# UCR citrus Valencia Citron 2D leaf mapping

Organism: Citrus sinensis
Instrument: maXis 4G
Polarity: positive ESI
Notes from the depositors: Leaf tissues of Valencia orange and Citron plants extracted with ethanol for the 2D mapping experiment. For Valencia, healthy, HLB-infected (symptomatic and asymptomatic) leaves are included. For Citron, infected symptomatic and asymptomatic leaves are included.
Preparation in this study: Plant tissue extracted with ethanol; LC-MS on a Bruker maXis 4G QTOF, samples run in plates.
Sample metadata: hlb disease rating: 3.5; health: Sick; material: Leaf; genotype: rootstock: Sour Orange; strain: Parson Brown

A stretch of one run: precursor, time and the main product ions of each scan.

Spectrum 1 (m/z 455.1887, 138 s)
ProductMz | 85.026 | 105.014 | 123.117 | 124.119 | 127.036 | 133.064 | 133.100 | 141.073 | 145.048 | 145.101 | 147.079 | 147.117 | 148.113 | 171.115 | 171.139 | 189.037 | 189.125 | 190.131 | 191.137 | 207.104 | 207.136 | 209.152 | 219.064 | 231.050 | 249.054 | 261.050 | 273.032 | 406.100 | 413.161 | 419.165 | 437.184 | 438.539 | 453.211 | 455.186
intensity | 0.105 | 0.028 | 0.022 | 0.028 | 0.043 | 0.023 | 0.030 | 0.025 | 0.036 | 0.046 | 0.022 | 0.048 | 0.031 | 0.050 | 0.023 | 0.022 | 1.000 | 0.117 | 0.051 | 0.034 | 0.150 | 0.030 | 0.041 | 0.079 | 0.049 | 0.027 | 0.026 | 0.095 | 0.024 | 0.027 | 0.041 | 0.021 | 0.024 | 0.144

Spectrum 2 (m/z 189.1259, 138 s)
ProductMz | 81.067 | 119.085 | 128.988 | 129.072 | 141.066 | 144.000 | 145.100 | 146.024 | 147.118 | 148.969 | 159.118 | 171.116 | 172.122 | 189.124
intensity | 0.111 | 0.085 | 0.072 | 0.069 | 0.108 | 0.056 | 0.180 | 0.075 | 0.082 | 0.062 | 0.091 | 0.134 | 0.075 | 1.000

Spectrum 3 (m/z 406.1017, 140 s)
ProductMz | 85.027 | 105.015 | 121.102 | 145.047 | 147.063 | 153.014 | 156.113 | 157.124 | 162.012 | 177.050 | 193.083 | 201.026 | 206.004 | 215.961 | 219.014 | 227.158 | 237.031 | 243.039 | 273.113 | 275.008 | 279.004 | 302.094 | 303.091 | 312.105 | 325.072 | 329.050 | 333.079 | 344.657 | 359.038 | 359.066 | 368.137 | 377.051 | 384.014 | 395.063 | 404.177 | 406.105
intensity | 0.479 | 0.161 | 0.157 | 0.208 | 0.136 | 0.242 | 0.182 | 0.428 | 0.148 | 0.140 | 0.140 | 0.136 | 0.165 | 0.161 | 0.356 | 0.161 | 0.178 | 0.153 | 0.394 | 0.131 | 0.199 | 0.182 | 0.394 | 0.148 | 0.208 | 0.165 | 0.242 | 0.157 | 0.237 | 0.136 | 0.174 | 0.267 | 0.136 | 0.284 | 0.165 | 1.000

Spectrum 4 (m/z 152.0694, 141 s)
ProductMz | 105.063 | 116.047 | 120.991 | 121.025 | 122.033 | 129.016 | 134.057 | 135.062 | 146.021 | 152.067
intensity | 0.048 | 0.074 | 0.112 | 0.208 | 0.067 | 0.067 | 1.000 | 0.077 | 0.106 | 0.529

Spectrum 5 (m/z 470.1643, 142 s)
ProductMz | 85.029 | 95.084 | 109.026 | 121.104 | 123.082 | 123.117 | 145.048 | 162.056 | 163.107 | 177.004 | 177.042 | 180.153 | 187.113 | 205.115 | 207.100 | 207.136 | 208.136 | 217.120 | 219.014 | 222.115 | 223.117 | 229.083 | 259.108 | 265.116 | 268.108 | 285.110 | 286.074 | 289.125 | 336.061 | 353.164 | 385.147 | 387.169 | 455.346 | 467.151 | 468.144 | 470.165
intensity | 0.153 | 0.334 | 0.221 | 0.095 | 0.090 | 0.141 | 0.113 | 0.106 | 0.106 | 0.118 | 0.108 | 0.098 | 0.221 | 0.093 | 0.133 | 1.000 | 0.123 | 0.088 | 0.103 | 0.236 | 0.098 | 0.093 | 0.121 | 0.090 | 0.090 | 0.090 | 0.098 | 0.128 | 0.088 | 0.088 | 0.118 | 0.093 | 0.090 | 0.161 | 0.191 | 0.143

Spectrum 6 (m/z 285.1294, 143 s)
ProductMz | 98.978 | 99.116 | 119.085 | 121.098 | 134.105 | 145.043 | 147.120 | 154.996 | 161.076 | 170.056 | 171.016 | 175.223 | 177.001 | 178.087 | 180.050 | 184.029 | 187.111 | 190.997 | 206.068 | 207.055 | 209.012 | 212.065 | 220.994 | 221.071 | 229.016 | 249.138 | 263.060 | 264.034 | 264.071 | 264.114 | 264.738 | 265.138 | 268.236 | 273.076 | 280.081 | 285.129
intensity | 0.050 | 0.056 | 0.038 | 0.045 | 0.040 | 0.038 | 0.047 | 0.040 | 0.045 | 0.040 | 0.058 | 0.061 | 0.041 | 0.061 | 0.047 | 0.049 | 0.054 | 0.045 | 0.050 | 0.041 | 0.041 | 0.043 | 0.038 | 0.040 | 0.047 | 0.040 | 0.045 | 0.052 | 0.088 | 0.096 | 0.045 | 0.056 | 0.054 | 0.232 | 0.041 | 1.000

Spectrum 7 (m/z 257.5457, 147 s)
ProductMz | 81.066 | 93.067 | 98.974 | 107.079 | 137.021 | 144.057 | 149.129 | 158.020 | 160.979 | 177.005 | 188.053 | 189.051 | 193.050 | 195.017 | 201.002 | 203.039 | 209.032 | 217.052 | 218.932 | 219.019 | 222.993 | 224.933 | 227.071 | 229.046 | 230.050 | 232.994 | 234.927 | 237.052 | 239.150 | 240.977 | 242.981 | 243.062 | 246.011 | 246.039 | 246.073 | 252.952
intensity | 0.337 | 0.305 | 0.305 | 0.263 | 0.347 | 0.316 | 0.274 | 0.253 | 0.358 | 0.411 | 0.316 | 0.400 | 0.232 | 0.695 | 0.400 | 0.253 | 0.379 | 0.432 | 0.253 | 0.484 | 0.316 | 0.274 | 0.716 | 1.000 | 0.242 | 0.242 | 0.295 | 0.316 | 0.316 | 0.242 | 0.253 | 0.253 | 0.316 | 0.811 | 0.411 | 0.474

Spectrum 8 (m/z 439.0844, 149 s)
ProductMz | 129.160 | 135.116 | 137.099 | 146.071 | 147.113 | 151.040 | 159.016 | 162.052 | 176.073 | 177.064 | 185.102 | 191.145 | 203.186 | 209.110 | 243.159 | 249.059 | 266.751 | 267.072 | 268.026 | 278.889 | 279.038 | 289.053 | 290.052 | 316.145 | 327.072 | 344.065 | 353.079 | 386.939 | 395.112 | 405.280 | 421.112 | 436.066 | 436.523 | 437.139 | 437.210 | 439.090
intensity | 0.085 | 0.195 | 0.094 | 0.085 | 0.141 | 0.077 | 0.077 | 0.408 | 0.082 | 0.155 | 0.087 | 0.122 | 0.085 | 0.082 | 0.092 | 0.141 | 0.082 | 0.085 | 0.085 | 0.077 | 0.094 | 0.101 | 0.101 | 0.085 | 0.080 | 0.113 | 0.108 | 0.080 | 0.117 | 0.080 | 0.082 | 0.080 | 0.099 | 0.413 | 0.246 | 1.000

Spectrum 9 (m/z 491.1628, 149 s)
ProductMz | 113.072 | 121.025 | 121.098 | 127.035 | 129.055 | 137.065 | 147.041 | 147.111 | 152.068 | 177.055 | 189.131 | 191.140 | 195.062 | 197.120 | 205.121 | 207.064 | 207.137 | 209.154 | 223.130 | 225.149 | 227.161 | 231.056 | 319.676 | 353.167 | 429.165 | 430.160 | 437.236 | 439.197 | 453.205 | 457.196 | 471.177 | 488.182 | 488.257 | 489.231 | 489.260 | 491.165
intensity | 0.056 | 0.057 | 0.134 | 0.069 | 0.091 | 0.052 | 0.122 | 0.066 | 0.053 | 0.060 | 0.106 | 0.127 | 0.063 | 0.050 | 0.134 | 0.084 | 0.163 | 0.065 | 0.056 | 0.105 | 0.127 | 0.116 | 0.065 | 0.050 | 0.153 | 0.096 | 0.077 | 0.065 | 0.062 | 0.055 | 0.066 | 0.063 | 0.050 | 0.062 | 0.050 | 1.000

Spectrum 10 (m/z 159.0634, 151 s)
ProductMz | 78.996 | 90.948 | 97.969 | 98.970 | 99.046 | 101.984 | 106.992 | 114.971 | 116.987 | 117.053 | 125.000 | 128.954 | 132.964 | 140.955 | 141.961 | 153.951 | 159.064
intensity | 0.021 | 0.026 | 0.027 | 0.016 | 0.021 | 0.021 | 0.026 | 0.026 | 0.025 | 0.056 | 0.144 | 0.032 | 0.032 | 0.021 | 0.026 | 0.021 | 1.000

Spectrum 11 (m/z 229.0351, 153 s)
ProductMz | 93.070 | 97.028 | 105.018 | 109.027 | 121.026 | 127.033 | 131.049 | 136.120 | 138.984 | 140.045 | 144.082 | 145.929 | 147.044 | 153.060 | 159.045 | 160.990 | 168.057 | 175.039 | 176.040 | 176.999 | 177.046 | 179.022 | 187.010 | 187.036 | 191.026 | 193.037 | 197.013 | 198.965 | 201.057 | 212.073 | 212.984 | 213.055 | 214.063 | 218.098 | 227.019 | 229.037
intensity | 0.080 | 0.160 | 0.321 | 0.192 | 0.199 | 0.077 | 0.109 | 0.077 | 0.080 | 0.071 | 0.141 | 0.106 | 0.093 | 0.112 | 0.567 | 0.144 | 0.080 | 1.000 | 0.215 | 0.077 | 0.096 | 0.080 | 0.080 | 0.231 | 0.087 | 0.093 | 0.202 | 0.083 | 0.176 | 0.106 | 0.112 | 0.276 | 0.157 | 0.119 | 0.122 | 0.257

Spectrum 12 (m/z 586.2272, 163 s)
ProductMz | 119.047 | 147.044 | 174.090 | 175.038 | 176.038 | 200.108 | 207.063 | 208.066 | 218.116 | 219.118 | 228.101 | 260.127 | 336.107 | 336.143 | 380.167 | 381.172 | 382.174 | 586.228
intensity | 0.026 | 0.030 | 0.127 | 0.258 | 0.036 | 0.028 | 0.276 | 0.040 | 0.334 | 0.051 | 0.023 | 0.021 | 0.021 | 0.037 | 1.000 | 0.197 | 0.021 | 0.968

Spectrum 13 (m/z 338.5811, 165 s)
ProductMz | 79.052 | 127.035 | 142.999 | 147.002 | 151.035 | 154.987 | 162.020 | 162.990 | 177.003 | 189.009 | 190.012 | 194.245 | 207.110 | 220.104 | 235.073 | 240.028 | 250.063 | 253.146 | 257.081 | 259.208 | 261.028 | 263.048 | 266.089 | 271.053 | 272.064 | 283.092 | 292.061 | 303.072 | 309.077 | 312.109 | 317.835 | 318.068 | 325.972 | 335.062 | 336.929 | 337.056
intensity | 0.277 | 0.386 | 0.544 | 0.317 | 0.228 | 0.247 | 0.337 | 0.247 | 0.386 | 0.337 | 0.257 | 0.376 | 0.257 | 0.277 | 0.277 | 0.267 | 0.356 | 0.267 | 0.287 | 0.257 | 0.426 | 0.257 | 0.267 | 0.960 | 0.317 | 0.317 | 0.238 | 0.257 | 0.356 | 0.218 | 0.456 | 1.000 | 0.297 | 0.277 | 0.247 | 0.337

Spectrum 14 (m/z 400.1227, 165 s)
ProductMz | 85.027 | 97.024 | 105.011 | 125.126 | 127.039 | 134.057 | 135.061 | 135.117 | 148.074 | 152.069 | 157.047 | 163.111 | 165.118 | 185.064 | 187.050 | 197.065 | 201.108 | 207.053 | 208.067 | 215.032 | 228.122 | 229.088 | 236.154 | 249.064 | 261.148 | 285.012 | 290.151 | 292.076 | 321.170 | 332.069 | 341.107 | 357.095 | 363.100 | 365.157 | 383.164 | 384.176
intensity | 0.160 | 0.068 | 0.056 | 0.054 | 0.064 | 0.734 | 0.104 | 0.628 | 0.056 | 1.000 | 0.092 | 0.054 | 0.104 | 0.056 | 0.056 | 0.064 | 0.056 | 0.052 | 0.056 | 0.056 | 0.054 | 0.094 | 0.056 | 0.070 | 0.066 | 0.054 | 0.080 | 0.076 | 0.092 | 0.066 | 0.064 | 0.056 | 0.058 | 0.146 | 0.100 | 0.084

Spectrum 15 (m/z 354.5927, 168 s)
ProductMz | 85.026 | 120.093 | 124.991 | 127.038 | 140.029 | 149.009 | 153.016 | 161.012 | 166.961 | 174.134 | 177.057 | 178.060 | 203.017 | 219.017 | 237.032 | 241.046 | 255.033 | 270.042 | 273.031 | 276.992 | 284.092 | 301.065 | 302.051 | 303.084 | 304.089 | 317.023 | 325.042 | 325.074 | 333.109 | 334.042 | 334.081 | 337.114 | 342.001 | 343.087 | 343.995 | 344.085
intensity | 0.196 | 0.125 | 0.214 | 0.112 | 0.134 | 0.116 | 0.397 | 0.362 | 0.130 | 0.130 | 0.121 | 0.125 | 0.183 | 0.156 | 0.170 | 0.161 | 0.147 | 0.143 | 0.147 | 0.134 | 0.125 | 0.268 | 0.201 | 1.000 | 0.170 | 0.116 | 0.134 | 0.982 | 0.152 | 0.134 | 0.625 | 0.188 | 0.147 | 0.531 | 0.152 | 0.201

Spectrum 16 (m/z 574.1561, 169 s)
ProductMz | 117.031 | 125.058 | 129.094 | 152.083 | 159.077 | 175.033 | 176.025 | 178.054 | 186.206 | 206.045 | 207.063 | 208.070 | 233.083 | 239.104 | 265.166 | 271.059 | 271.130 | 279.062 | 287.071 | 303.047 | 303.081 | 304.094 | 335.057 | 351.107 | 369.088 | 369.125 | 399.036 | 412.156 | 455.202 | 465.143 | 509.225 | 571.178 | 571.237 | 572.241 | 572.593 | 574.154
intensity | 0.113 | 0.067 | 0.079 | 0.067 | 0.067 | 0.115 | 0.091 | 0.091 | 0.111 | 0.440 | 0.668 | 0.212 | 0.118 | 0.067 | 0.101 | 0.180 | 0.106 | 0.082 | 0.075 | 0.067 | 0.240 | 0.087 | 0.067 | 0.082 | 0.094 | 0.067 | 0.075 | 0.072 | 0.072 | 0.173 | 0.096 | 0.070 | 1.000 | 0.315 | 0.070 | 0.418

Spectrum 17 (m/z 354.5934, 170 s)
ProductMz | 95.083 | 112.989 | 137.060 | 153.015 | 175.983 | 177.056 | 194.165 | 201.031 | 215.092 | 216.106 | 225.036 | 228.028 | 237.023 | 252.055 | 258.819 | 258.871 | 259.052 | 261.051 | 265.058 | 269.031 | 273.115 | 275.047 | 288.050 | 301.067 | 303.086 | 304.088 | 317.027 | 325.010 | 325.078 | 325.225 | 334.079 | 339.158 | 343.083 | 344.086 | 347.061 | 349.056
intensity | 0.075 | 0.119 | 0.103 | 0.363 | 0.088 | 0.147 | 0.075 | 0.072 | 0.077 | 0.077 | 0.075 | 0.075 | 0.289 | 0.101 | 0.070 | 0.088 | 0.139 | 0.162 | 0.082 | 0.090 | 0.095 | 0.082 | 0.095 | 0.098 | 0.675 | 0.253 | 0.075 | 0.077 | 0.508 | 0.072 | 0.448 | 0.103 | 1.000 | 0.139 | 0.124 | 0.085

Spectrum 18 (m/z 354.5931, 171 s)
ProductMz | 97.027 | 110.972 | 122.034 | 129.029 | 129.051 | 133.063 | 153.019 | 161.017 | 170.999 | 172.033 | 177.049 | 179.022 | 184.987 | 195.946 | 203.015 | 219.015 | 237.026 | 252.050 | 255.016 | 259.047 | 269.024 | 271.071 | 279.011 | 287.044 | 301.070 | 302.975 | 303.082 | 305.043 | 325.044 | 325.073 | 328.177 | 334.079 | 335.187 | 343.090 | 344.045 | 344.100
intensity | 0.110 | 0.114 | 0.110 | 0.142 | 0.154 | 0.130 | 0.508 | 0.165 | 0.130 | 0.118 | 0.299 | 0.118 | 0.130 | 0.102 | 0.232 | 0.295 | 0.157 | 0.232 | 0.118 | 0.142 | 0.173 | 0.134 | 0.110 | 0.197 | 0.134 | 0.118 | 0.827 | 0.106 | 0.177 | 0.740 | 0.110 | 1.000 | 0.114 | 0.457 | 0.110 | 0.185

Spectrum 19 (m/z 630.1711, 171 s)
ProductMz | 85.027 | 129.054 | 147.064 | 153.018 | 177.054 | 195.029 | 207.062 | 219.019 | 269.035 | 301.071 | 302.067 | 303.085 | 304.088 | 305.092 | 325.069 | 331.101 | 341.032 | 359.041 | 369.102 | 377.052 | 395.063 | 401.082 | 419.062 | 431.134 | 449.144 | 450.147 | 465.136 | 466.138 | 476.116 | 477.116 | 483.112 | 503.083 | 521.095 | 611.200 | 612.204 | 630.173
intensity | 0.097 | 0.080 | 0.058 | 0.177 | 0.143 | 0.052 | 0.037 | 0.032 | 0.027 | 0.073 | 0.026 | 1.000 | 0.188 | 0.036 | 0.044 | 0.040 | 0.038 | 0.063 | 0.028 | 0.146 | 0.100 | 0.039 | 0.042 | 0.042 | 0.192 | 0.047 | 0.173 | 0.028 | 0.315 | 0.029 | 0.027 | 0.044 | 0.039 | 0.121 | 0.046 | 0.629

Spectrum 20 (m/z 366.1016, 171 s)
ProductMz | 85.028 | 98.972 | 142.998 | 153.017 | 154.020 | 161.010 | 175.039 | 177.005 | 177.054 | 185.010 | 192.007 | 203.023 | 207.063 | 219.015 | 221.034 | 228.035 | 234.986 | 237.027 | 259.045 | 261.055 | 269.030 | 301.074 | 303.084 | 304.088 | 325.076 | 325.297 | 333.074 | 334.020 | 334.081 | 343.040 | 343.085 | 344.018 | 344.092 | 345.083 | 351.109 | 359.042
intensity | 0.043 | 0.027 | 0.029 | 0.275 | 0.031 | 0.036 | 0.037 | 0.026 | 0.265 | 0.038 | 0.027 | 0.038 | 0.139 | 0.073 | 0.026 | 0.025 | 0.023 | 0.064 | 0.023 | 0.056 | 0.024 | 0.032 | 0.495 | 0.077 | 0.537 | 0.032 | 0.034 | 0.023 | 0.561 | 0.052 | 1.000 | 0.042 | 0.046 | 0.025 | 0.042 | 0.045

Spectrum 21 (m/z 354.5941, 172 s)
ProductMz | 83.046 | 85.027 | 110.972 | 145.047 | 153.014 | 166.995 | 175.043 | 177.052 | 179.025 | 202.013 | 202.092 | 206.046 | 210.067 | 212.027 | 218.995 | 219.052 | 226.986 | 233.027 | 240.114 | 260.039 | 261.050 | 270.061 | 279.035 | 283.151 | 301.072 | 303.085 | 324.025 | 325.075 | 325.312 | 334.022 | 334.078 | 334.135 | 343.086 | 344.007 | 344.034 | 347.151
intensity | 0.129 | 0.158 | 0.092 | 0.154 | 0.489 | 0.180 | 0.121 | 0.312 | 0.103 | 0.099 | 0.092 | 0.118 | 0.118 | 0.125 | 0.107 | 0.107 | 0.099 | 0.096 | 0.103 | 0.092 | 0.210 | 0.110 | 0.103 | 0.125 | 0.375 | 0.434 | 0.110 | 0.463 | 0.129 | 0.103 | 0.489 | 0.092 | 1.000 | 0.129 | 0.129 | 0.125

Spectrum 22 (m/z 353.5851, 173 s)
ProductMz | 93.068 | 98.973 | 103.964 | 109.057 | 117.092 | 126.970 | 132.141 | 177.000 | 179.021 | 187.043 | 204.012 | 219.021 | 219.053 | 253.034 | 258.050 | 260.991 | 273.125 | 284.119 | 286.051 | 288.050 | 291.042 | 301.068 | 302.067 | 303.077 | 304.084 | 308.120 | 324.074 | 325.083 | 333.073 | 334.081 | 335.012 | 335.149 | 335.191 | 341.046 | 342.076 | 343.082
intensity | 0.125 | 0.112 | 0.137 | 0.096 | 0.117 | 0.125 | 0.121 | 0.188 | 0.121 | 0.154 | 0.100 | 0.200 | 0.096 | 0.162 | 0.188 | 0.112 | 0.133 | 0.112 | 0.221 | 0.162 | 0.100 | 1.000 | 0.346 | 0.150 | 0.096 | 0.112 | 0.162 | 0.137 | 0.571 | 0.179 | 0.100 | 0.096 | 0.104 | 0.133 | 0.204 | 0.363

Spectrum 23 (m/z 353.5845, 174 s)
ProductMz | 99.078 | 105.069 | 119.087 | 127.077 | 133.091 | 138.057 | 145.095 | 159.002 | 164.998 | 175.040 | 177.048 | 207.026 | 219.019 | 233.047 | 234.024 | 237.032 | 255.013 | 258.055 | 263.061 | 266.067 | 271.088 | 277.999 | 286.048 | 297.052 | 299.120 | 301.068 | 302.077 | 302.112 | 317.066 | 324.073 | 324.204 | 326.904 | 333.081 | 333.296 | 334.074 | 343.087
intensity | 0.068 | 0.068 | 0.154 | 0.103 | 0.074 | 0.085 | 0.068 | 0.066 | 0.077 | 0.077 | 0.125 | 0.074 | 0.125 | 0.083 | 0.097 | 0.085 | 0.066 | 0.128 | 0.088 | 0.083 | 0.066 | 0.068 | 0.202 | 0.100 | 0.077 | 1.000 | 0.085 | 0.085 | 0.074 | 0.148 | 0.094 | 0.077 | 0.325 | 0.088 | 0.194 | 0.242

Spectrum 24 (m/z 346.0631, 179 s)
ProductMz | 83.047 | 127.001 | 128.983 | 134.995 | 139.007 | 139.044 | 168.965 | 176.980 | 177.009 | 182.994 | 185.077 | 195.020 | 201.013 | 205.026 | 207.138 | 215.045 | 219.108 | 220.061 | 221.060 | 241.140 | 243.015 | 243.133 | 245.119 | 263.038 | 263.127 | 283.046 | 286.039 | 292.052 | 297.120 | 301.134 | 324.061 | 325.060 | 327.141 | 332.052 | 333.069 | 335.087
intensity | 0.217 | 0.283 | 0.181 | 0.277 | 0.217 | 0.241 | 0.163 | 0.259 | 0.169 | 0.169 | 0.289 | 0.169 | 0.181 | 0.331 | 0.277 | 0.175 | 0.163 | 0.187 | 0.175 | 0.211 | 0.199 | 0.259 | 0.391 | 0.163 | 0.211 | 0.325 | 0.157 | 0.259 | 0.193 | 0.193 | 0.771 | 0.199 | 0.253 | 1.000 | 0.313 | 0.259

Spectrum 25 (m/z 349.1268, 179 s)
ProductMz | 98.027 | 134.058 | 141.037 | 145.091 | 146.995 | 148.072 | 150.061 | 158.986 | 179.068 | 186.119 | 187.072 | 193.108 | 199.020 | 203.022 | 219.114 | 225.987 | 227.063 | 234.051 | 245.116 | 256.072 | 259.139 | 271.054 | 278.074 | 288.001 | 291.038 | 301.079 | 309.066 | 325.381 | 326.058 | 327.066 | 327.093 | 331.044 | 337.059 | 347.061 | 347.157 | 349.128
intensity | 0.043 | 0.040 | 0.053 | 0.059 | 0.051 | 0.043 | 0.047 | 0.040 | 0.057 | 0.053 | 0.045 | 0.063 | 0.067 | 0.043 | 0.065 | 0.065 | 0.045 | 0.057 | 0.287 | 0.065 | 0.071 | 0.043 | 0.047 | 0.047 | 0.067 | 0.047 | 0.043 | 0.049 | 0.057 | 0.047 | 0.045 | 0.093 | 0.045 | 0.093 | 0.043 | 1.000

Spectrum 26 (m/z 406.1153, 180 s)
ProductMz | 121.068 | 135.116 | 165.051 | 186.086 | 195.071 | 197.052 | 203.073 | 233.071 | 243.156 | 251.097 | 253.103 | 254.958 | 261.080 | 267.118 | 269.106 | 279.088 | 282.080 | 282.694 | 287.103 | 291.094 | 291.173 | 296.094 | 297.098 | 298.106 | 315.111 | 321.090 | 330.088 | 333.091 | 365.084 | 383.099 | 384.102 | 388.182 | 390.060 | 392.076 | 395.097 | 395.151
intensity | 0.034 | 0.034 | 0.033 | 0.034 | 0.053 | 0.033 | 0.049 | 0.033 | 0.042 | 0.061 | 0.065 | 0.034 | 0.087 | 0.032 | 0.049 | 0.218 | 0.042 | 0.038 | 0.074 | 0.036 | 0.030 | 0.034 | 1.000 | 0.162 | 0.216 | 0.034 | 0.056 | 0.046 | 0.055 | 0.402 | 0.141 | 0.033 | 0.036 | 0.030 | 0.044 | 0.047

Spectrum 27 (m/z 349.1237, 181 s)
ProductMz | 159.096 | 160.990 | 163.014 | 164.071 | 169.082 | 170.987 | 182.079 | 191.062 | 198.040 | 207.078 | 213.059 | 223.036 | 228.083 | 235.265 | 244.066 | 245.110 | 245.138 | 248.232 | 256.091 | 272.101 | 272.133 | 277.086 | 285.116 | 301.074 | 304.017 | 309.083 | 313.065 | 325.122 | 332.076 | 333.218 | 334.059 | 338.088 | 340.065 | 347.064 | 347.202 | 349.125
intensity | 0.078 | 0.111 | 0.065 | 0.159 | 0.073 | 0.095 | 0.138 | 0.078 | 0.065 | 0.103 | 0.070 | 0.070 | 0.076 | 0.100 | 0.086 | 0.378 | 0.084 | 0.078 | 0.078 | 0.070 | 0.065 | 0.065 | 0.089 | 0.065 | 0.081 | 0.105 | 0.078 | 0.065 | 0.092 | 0.081 | 0.068 | 0.076 | 0.108 | 0.265 | 0.076 | 1.000

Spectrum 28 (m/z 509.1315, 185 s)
ProductMz | 85.028 | 127.040 | 145.048 | 147.043 | 159.091 | 163.121 | 165.087 | 173.067 | 175.035 | 191.078 | 207.031 | 207.061 | 216.072 | 232.077 | 245.077 | 281.086 | 285.109 | 289.112 | 307.131 | 308.129 | 350.138 | 359.042 | 371.152 | 376.929 | 377.055 | 389.170 | 395.063 | 419.069 | 433.165 | 434.103 | 451.166 | 494.177 | 495.179 | 503.085 | 507.247 | 509.128
intensity | 0.062 | 0.058 | 0.049 | 0.049 | 0.115 | 0.049 | 0.050 | 0.065 | 0.058 | 0.139 | 0.077 | 0.354 | 0.095 | 0.045 | 0.095 | 0.068 | 0.061 | 0.098 | 0.137 | 0.048 | 0.051 | 0.086 | 0.055 | 0.051 | 0.089 | 0.061 | 0.083 | 0.045 | 0.073 | 0.045 | 0.147 | 1.000 | 0.326 | 0.050 | 0.047 | 0.349

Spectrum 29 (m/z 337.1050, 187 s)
ProductMz | 98.975 | 119.086 | 125.023 | 127.107 | 147.029 | 150.058 | 161.010 | 186.975 | 189.056 | 201.023 | 217.977 | 223.029 | 227.000 | 236.141 | 251.030 | 253.039 | 254.308 | 257.098 | 258.123 | 267.050 | 272.032 | 285.123 | 289.108 | 291.037 | 294.903 | 295.062 | 299.115 | 299.245 | 312.103 | 312.925 | 315.110 | 317.122 | 318.112 | 323.036 | 335.123 | 337.103
intensity | 0.056 | 0.064 | 0.053 | 0.069 | 0.066 | 0.072 | 0.066 | 0.058 | 0.061 | 0.090 | 0.074 | 0.077 | 0.061 | 0.064 | 0.093 | 0.085 | 0.080 | 0.064 | 0.069 | 0.066 | 0.074 | 0.085 | 0.053 | 0.050 | 0.061 | 0.056 | 0.088 | 0.050 | 0.085 | 0.101 | 0.064 | 0.109 | 0.072 | 0.056 | 0.178 | 1.000

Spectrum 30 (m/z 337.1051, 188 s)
ProductMz | 78.017 | 93.067 | 138.085 | 149.091 | 151.071 | 159.116 | 177.059 | 179.108 | 185.029 | 197.106 | 200.086 | 207.063 | 209.110 | 213.046 | 219.008 | 219.029 | 223.020 | 237.025 | 237.093 | 238.149 | 241.053 | 243.062 | 260.118 | 267.069 | 270.164 | 287.087 | 307.137 | 309.091 | 312.933 | 313.913 | 315.076 | 319.124 | 328.148 | 329.120 | 335.121 | 337.100
intensity | 0.073 | 0.073 | 0.063 | 0.066 | 0.066 | 0.106 | 0.083 | 0.090 | 0.070 | 0.146 | 0.093 | 0.076 | 0.083 | 0.086 | 0.103 | 0.086 | 0.073 | 0.070 | 0.073 | 0.126 | 0.083 | 0.066 | 0.096 | 0.159 | 0.106 | 0.076 | 0.136 | 0.126 | 0.123 | 0.090 | 0.083 | 0.083 | 0.100 | 0.076 | 0.120 | 1.000
